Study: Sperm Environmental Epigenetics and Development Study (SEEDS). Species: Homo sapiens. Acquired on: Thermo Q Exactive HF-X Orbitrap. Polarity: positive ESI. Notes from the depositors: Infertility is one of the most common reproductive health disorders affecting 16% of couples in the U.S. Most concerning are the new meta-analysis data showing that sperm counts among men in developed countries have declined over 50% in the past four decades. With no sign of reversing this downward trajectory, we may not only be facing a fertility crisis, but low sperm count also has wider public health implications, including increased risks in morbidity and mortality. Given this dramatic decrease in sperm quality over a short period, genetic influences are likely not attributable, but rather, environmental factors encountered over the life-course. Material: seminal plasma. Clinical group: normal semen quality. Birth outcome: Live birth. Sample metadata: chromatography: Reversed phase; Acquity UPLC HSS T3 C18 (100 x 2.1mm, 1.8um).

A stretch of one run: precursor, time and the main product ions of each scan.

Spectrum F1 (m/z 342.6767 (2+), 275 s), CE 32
#M/Z,int
229.118,24
228.135,5
201.123,100
183.113,7
156.102,5
141.102,5
88.039,5
87.055,30
86.096,21

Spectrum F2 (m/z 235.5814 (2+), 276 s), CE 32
#M/Z,int
355.128,10
235.582,45
225.018,14
206.063,9
199.571,12
190.565,13
187.575,15
187.074,100
178.068,40
86.096,16

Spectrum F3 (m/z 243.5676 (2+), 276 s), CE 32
#M/Z,int
397.080,15
337.060,22
235.056,19
191.047,19
185.549,17
185.047,100
176.041,23
162.044,15
90.055,37
88.039,21

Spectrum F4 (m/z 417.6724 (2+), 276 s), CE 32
#M/Z,int
346.151,48
244.093,42
231.123,37
230.122,27
229.117,27
203.129,81
202.126,76
201.124,100
133.061,84
86.097,42

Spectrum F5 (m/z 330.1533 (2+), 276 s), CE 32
#M/Z,int
312.155,19
211.108,9
183.113,51
147.077,8
130.050,12
120.066,100
102.055,21
84.044,29
74.060,18
72.081,15

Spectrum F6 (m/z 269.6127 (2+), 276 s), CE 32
#M/Z,int
269.613,61
261.600,22
261.100,100
260.709,20
224.093,20
211.109,23
156.077,53
86.097,25
84.081,25
84.044,31

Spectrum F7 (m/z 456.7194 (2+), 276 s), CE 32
#M/Z,int
434.724,15
385.157,29
368.130,11
367.121,17
341.170,20
270.132,10
229.155,100
116.071,57
110.071,13
86.096,25

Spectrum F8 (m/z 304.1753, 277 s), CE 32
#M/Z,int
218.871,66
216.217,53
136.089,44
132.102,100
125.060,56
112.113,74
110.071,60
86.096,97
85.028,64
84.081,59

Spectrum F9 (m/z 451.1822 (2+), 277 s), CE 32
#M/Z,int
470.156,100
355.130,16
344.146,16
229.118,22
225.018,24
204.098,50
201.124,57
187.071,24
170.045,15
87.055,17

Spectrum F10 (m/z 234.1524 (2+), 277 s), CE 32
#M/Z,int
368.229,8
269.161,13
185.166,6
171.149,10
157.079,6
156.077,100
110.072,29
86.097,8
72.081,91
55.055,9

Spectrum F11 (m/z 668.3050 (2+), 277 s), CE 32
#M/Z,int
928.440,35
668.308,100
216.098,46
193.082,82
187.071,48
159.076,58
141.066,47
129.102,46
106.050,36
101.071,45

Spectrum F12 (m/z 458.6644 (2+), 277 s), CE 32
#M/Z,int
486.128,30
485.119,34
370.093,36
230.158,100
229.159,83
204.098,82
201.124,87
187.071,41
116.071,87
86.097,54
